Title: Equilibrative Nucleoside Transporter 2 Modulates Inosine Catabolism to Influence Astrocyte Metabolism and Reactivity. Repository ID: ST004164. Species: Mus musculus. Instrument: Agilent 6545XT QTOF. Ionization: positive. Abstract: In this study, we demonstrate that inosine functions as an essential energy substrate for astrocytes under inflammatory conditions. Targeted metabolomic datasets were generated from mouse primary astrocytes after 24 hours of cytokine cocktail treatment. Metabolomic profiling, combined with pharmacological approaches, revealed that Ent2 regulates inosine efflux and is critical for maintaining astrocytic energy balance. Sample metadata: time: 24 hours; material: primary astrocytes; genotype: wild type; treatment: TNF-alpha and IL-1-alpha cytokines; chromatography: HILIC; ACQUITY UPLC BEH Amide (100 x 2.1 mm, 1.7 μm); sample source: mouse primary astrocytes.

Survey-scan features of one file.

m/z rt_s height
114.092 752 3.6e2
244.933 752 3.0e2
422.331 752 2.4e2
102.128 753 7.5e2
169.086 753 6.3e2
123.055 753 4.1e2
123.117 754 4.6e2
111.055 754 3.8e2
83.085 754 2.9e2
211.134 755 4.3e2
250.179 755 3.2e2
110.060 755 2.9e2
196.966 755 2.8e2
141.091 755 3.6e2
213.992 755 3.4e2
98.975 755 3.3e2
214.179 755 3.3e2
84.045 756 3.9e2
421.328 756 9.4e2
195.138 756 5.5e2
113.060 757 6.9e2
83.050 757 4.6e2
96.080 757 4.1e2
437.302 757 2.5e2
138.127 758 4.8e2
202.105 758 5.9e2
125.096 758 3.7e2
167.107 759 1.2e3
109.064 759 5.8e2
251.982 760 9.2e2
142.122 760 6.9e2
110.096 760 3.2e2
239.127 760 3.1e2
444.402 760 2.5e2
393.286 760 4.8e2
165.091 760 4.6e2
169.133 760 4.5e2
108.044 761 5.7e2
85.084 761 3.2e2
135.081 761 3.1e2
244.932 761 2.7e2
100.083 761 3.9e2
193.121 761 3.5e2
55.054 761 3.3e2
463.316 762 2.6e2
181.124 763 4.4e2
265.003 763 4.8e2
110.060 763 3.3e2
253.180 763 3.1e2
196.169 764 9.5e2
114.092 764 4.6e2
427.377 764 7.8e2
251.125 765 2.5e2
241.002 766 9.8e2
183.102 766 4.7e2
179.106 766 2.9e2
619.181 766 2.7e2
422.330 767 2.8e2
127.075 767 5.4e2
269.136 767 3.1e2
125.096 768 4.0e2
320.873 768 2.9e2
99.044 768 5.7e2
102.091 769 4.0e2
253.227 769 3.2e2
155.107 769 3.0e2
110.060 769 2.8e2
255.196 769 3.2e2
95.060 769 3.1e2
227.128 769 3.1e2
437.302 769 3.0e2
184.180 769 2.7e2
109.065 771 5.8e2
119.086 771 5.2e2
88.112 771 3.9e2
463.317 771 3.4e2
82.065 771 3.2e2
89.059 771 2.9e2
250.179 771 2.6e2
83.050 772 4.4e2
127.112 772 2.9e2
165.091 773 2.7e2
180.102 774 3.5e2
81.070 774 1.1e3
124.076 774 6.5e2
112.076 774 5.1e2
55.054 774 3.3e2
94.065 775 5.8e2
95.061 775 3.3e2
185.118 775 3.2e2
170.118 776 3.8e2
85.065 777 4.5e2
155.108 777 3.5e2
118.122 777 4.1e2
82.065 777 3.6e2
102.091 777 3.2e2
149.096 777 3.0e2
128.070 778 3.5e2
136.062 778 4.6e2
110.096 779 3.3e2
141.092 779 3.0e2
88.112 779 2.4e2
109.065 780 4.9e2
108.080 780 3.4e2
84.045 781 3.2e2
184.180 781 3.3e2
239.127 782 3.6e2
123.055 783 3.9e2
110.096 783 3.2e2
444.403 783 3.0e2
214.180 783 4.4e2
253.141 783 3.5e2
135.081 783 3.1e2
114.092 784 3.9e2
96.080 784 3.2e2
226.145 784 2.9e2
181.126 785 4.2e2
111.044 785 4.5e2
137.097 785 3.8e2
320.873 785 2.7e2
108.080 786 4.1e2
180.102 786 3.9e2
118.122 786 2.7e2
100.082 787 4.5e2
152.107 788 3.7e2
193.122 788 3.4e2
131.163 788 3.2e2
255.195 788 3.6e2
55.054 789 3.9e2
184.180 789 3.3e2
113.046 789 2.8e2
117.110 790 8.9e2
103.086 790 7.9e2
157.169 790 3.7e2
251.125 790 2.7e2
153.138 791 4.8e2
181.124 791 3.7e2
179.107 791 3.0e2
96.080 792 3.5e2
444.403 792 3.5e2
169.133 793 4.4e2
159.168 793 2.9e2
111.044 794 3.6e2
185.118 795 3.4e2
152.070 796 5.1e2
152.107 797 3.7e2
82.065 797 3.6e2
253.141 799 3.1e2
110.060 800 3.4e2
137.097 801 4.5e2
437.302 801 3.1e2
463.317 801 2.9e2
141.091 801 2.7e2
86.060 802 1.1e3
250.179 802 2.5e2
128.070 803 3.7e2
180.101 803 3.2e2
130.142 803 3.0e2
125.071 804 5.8e2
94.065 805 3.6e2
251.126 805 2.8e2
123.055 806 3.8e2
159.168 806 4.3e2
170.118 807 4.5e2
128.070 807 3.7e2
181.126 807 3.2e2
88.112 808 3.5e2
85.084 809 3.8e2
376.259 809 2.4e2
110.060 810 3.5e2
124.076 810 7.1e2
198.196 810 2.6e2
91.054 811 5.6e2
102.091 811 3.0e2
118.122 812 4.6e2
152.107 812 3.1e2
239.128 812 2.3e2
141.091 814 2.7e2
95.060 814 2.8e2
137.097 815 4.4e2
136.062 816 4.3e2
437.302 817 2.9e2
83.050 819 3.2e2
211.134 819 2.9e2
110.060 821 2.8e2
82.914 822 4.1e2
88.112 822 3.8e2
111.044 822 3.8e2
146.926 822 2.6e2
181.125 822 3.6e2
274.910 823 3.3e2
152.107 823 3.4e2
123.055 824 3.0e2
93.070 824 3.7e2
108.080 824 3.0e2
124.076 825 5.5e2
463.317 825 2.4e2
306.857 826 3.7e2
73.084 826 3.1e2
214.179 826 3.1e2
